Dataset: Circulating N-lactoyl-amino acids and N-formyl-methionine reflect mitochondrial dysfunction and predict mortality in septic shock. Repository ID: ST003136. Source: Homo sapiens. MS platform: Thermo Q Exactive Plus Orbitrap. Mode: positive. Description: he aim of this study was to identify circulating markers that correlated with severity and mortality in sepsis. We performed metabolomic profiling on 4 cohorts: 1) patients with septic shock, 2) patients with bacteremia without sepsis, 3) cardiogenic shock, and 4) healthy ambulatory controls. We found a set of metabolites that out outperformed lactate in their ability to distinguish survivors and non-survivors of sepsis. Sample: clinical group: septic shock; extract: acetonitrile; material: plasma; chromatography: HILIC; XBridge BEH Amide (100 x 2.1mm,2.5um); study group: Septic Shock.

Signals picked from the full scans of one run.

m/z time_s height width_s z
126.022 294 2.9e7 5 1
158.067 294 2.9e6 9 1
196.072 294 2.5e6 6 -
145.134 294 2.1e6 6 1
212.103 294 1.5e6 6 -
243.101 294 1.3e6 7 -
262.165 294 1.3e6 6 1
259.086 296 2.2e7 6 1
104.071 298 1.5e7 7 1
204.123 299 4.2e8 7 1
207.142 299 8.2e7 7 1
85.028 299 4.7e6 6 1
407.239 299 2.1e6 5 1
205.121 299 1.4e6 6 -
229.155 300 3.7e7 6 1
226.105 300 4.4e6 8 1
70.065 300 2.5e6 4 -
167.074 300 1.2e6 9 1
219.027 301 3.8e6 14 1
180.049 301 3.8e6 9 1
137.071 301 2.1e6 9 1
169.986 301 1.5e6 11 -
233.063 301 1.4e6 7 -
130.086 303 5.7e6 8 1
204.030 303 1.6e6 6 -
443.166 303 1.2e6 8 1
116.071 304 4.9e8 7 1
117.074 304 2.9e7 7 1
205.068 304 1.2e7 7 1
70.065 304 9.5e6 6 1
148.004 304 3.5e6 6 1
199.069 304 2.1e6 6 -
255.095 304 1.3e6 5 -
203.053 305 1.4e8 16 1
209.073 305 6.1e7 15 1
182.048 305 5.2e6 7 1
208.069 305 4.1e6 15 -
173.092 305 3.6e6 5 1
182.081 305 3.0e6 12 1
241.155 305 2.5e6 7 1
158.067 305 2.0e6 6 -
383.116 305 1.9e6 9 1
389.136 305 1.8e6 9 1
244.079 306 6.8e6 15 1
250.099 306 3.4e6 15 1
186.113 306 3.1e6 12 1
122.081 306 2.3e6 6 -
241.070 306 1.4e6 16 2
481.132 306 1.3e6 17 1
282.120 307 1.1e7 6 1
248.149 308 5.5e7 6 1
147.047 308 1.8e7 6 1
141.066 308 1.5e7 6 1
164.074 308 1.4e7 6 1
368.127 308 6.1e6 6 1
319.107 308 5.1e6 5 1
316.107 308 3.4e6 6 1
188.128 308 1.9e6 8 1
246.091 308 1.8e6 7 -
198.088 308 1.2e6 5 -
432.047 309 5.2e7 6 1
436.041 309 4.9e6 6 1
204.134 309 3.6e6 8 1
256.014 309 2.1e6 6 1
130.086 309 2.0e6 6 -
123.055 309 1.6e6 7 -
145.050 309 1.3e6 10 -
454.029 309 1.3e6 6 1
198.097 311 1.1e7 10 1
204.118 311 5.0e6 9 -
180.087 311 5.0e6 10 1
157.061 311 3.8e6 14 -
186.107 311 2.2e6 10 -
684.278 311 1.3e6 8 1
247.093 312 3.2e7 5 1
414.054 312 8.4e6 5 1
104.071 313 2.6e7 3 1
315.082 313 3.4e6 6 1
104.071 314 3.1e7 5 1
286.120 314 2.4e6 5 -
402.054 314 2.1e6 8 1
201.031 314 1.2e6 7 -
106.086 315 4.2e6 5 1
230.096 315 4.1e6 5 1
252.078 315 2.2e6 4 1
263.074 315 1.9e6 5 1
271.093 316 2.0e6 5 -
413.142 316 1.3e6 5 -
169.036 318 1.6e7 5 -
131.118 318 6.8e6 9 1
280.139 318 4.3e6 5 1
269.125 318 3.4e6 5 1
148.097 318 3.1e6 9 1
114.092 318 2.4e6 9 1
134.081 318 1.8e6 5 -
286.159 318 1.6e6 5 -
122.081 319 2.1e7 5 1
417.198 319 2.1e6 5 1
295.129 319 1.4e6 5 -
148.043 320 2.4e6 5 -
90.055 320 2.1e6 5 -
161.092 320 2.0e6 5 -
219.027 321 4.6e6 5 -
225.047 321 2.2e6 5 -
156.042 324 1.8e6 16 -
119.925 325 2.9e6 4 -
316.920 325 2.5e6 13 1
244.947 325 1.5e6 8 1
136.945 327 1.8e6 7 -
626.825 328 1.4e7 7 1
724.802 328 3.4e6 7 1
486.837 328 1.6e6 9 1
822.779 328 1.5e6 7 1
630.823 328 1.2e6 7 1
136.940 329 3.1e8 14 1
234.917 329 1.5e8 12 1
332.894 329 1.2e8 9 1
176.875 329 7.4e7 16 1
430.871 329 2.3e7 9 1
528.848 329 2.0e7 8 1
290.884 329 1.4e7 13 1
372.829 329 8.9e6 12 1
96.928 329 4.8e6 9 -
470.806 329 4.0e6 9 1
336.890 329 3.6e6 9 1
666.760 329 3.2e6 9 1
192.907 329 2.9e6 14 -
238.913 329 2.3e6 12 1
274.852 329 2.1e6 15 1
334.874 329 2.1e6 12 1
568.783 329 2.1e6 9 1
764.737 329 2.0e6 8 1
829.840 329 1.9e6 5 2
140.936 329 1.8e6 13 -
530.827 329 1.7e6 9 1
628.803 329 1.7e6 10 1
810.863 329 1.6e6 6 2
532.845 329 1.3e6 8 1
862.714 329 1.2e6 7 1
94.930 331 3.0e7 6 -
119.925 331 2.8e6 13 -
364.931 332 1.6e7 6 1
266.954 332 1.3e7 6 1
560.885 332 3.9e6 5 1
462.908 332 3.5e6 6 1
658.862 332 3.4e6 5 1
90.055 332 2.4e6 5 -
361.921 332 2.1e6 6 -
263.944 332 1.9e6 6 -
690.898 332 1.7e6 3 -
224.943 332 1.4e6 6 -
168.977 333 5.9e7 6 -
94.930 333 3.1e7 13 -
93.065 333 1.9e7 6 -
170.975 333 8.9e6 5 -
165.967 333 8.3e6 6 1
298.990 333 3.4e6 5 -
396.967 333 2.9e6 5 -
322.920 333 2.0e6 6 -
404.866 333 1.3e6 6 -
592.921 333 1.2e6 5 -
494.944 333 1.2e6 5 -
207.989 334 7.0e6 5 -
211.007 334 6.6e6 5 1
135.096 334 6.5e6 6 1
173.052 335 1.3e7 6 -
170.033 335 1.3e7 6 1
132.077 335 7.2e6 6 1
246.004 335 1.9e6 5 -
94.930 336 2.9e7 6 -
307.102 336 2.2e6 4 -
209.125 338 1.0e8 8 1
114.032 338 8.7e6 6 1
76.076 338 5.7e6 4 1
140.995 338 4.3e6 8 1
151.144 339 7.8e6 4 -
175.108 339 1.5e6 5 -
170.092 339 1.3e6 8 -
171.169 340 4.6e8 5 1
162.113 340 1.7e8 5 1
165.131 340 8.7e6 5 -
170.163 340 4.6e6 5 -
120.066 340 3.7e6 5 -
172.166 340 1.5e6 4 -
102.091 340 1.3e6 6 -
203.087 340 1.3e6 9 1
193.151 341 4.1e7 5 1
200.068 341 2.8e7 8 1
144.928 341 2.4e7 3 -
184.095 341 1.5e7 5 -
160.901 341 6.5e6 4 -
218.943 341 5.6e6 5 -
78.956 341 3.9e6 5 -
125.021 341 2.1e6 5 -
98.058 341 2.0e6 3 -
284.972 342 4.1e7 5 1
366.975 342 1.4e7 5 1
120.966 342 1.3e7 5 -
275.154 342 6.2e6 5 1
129.066 342 6.1e6 6 1
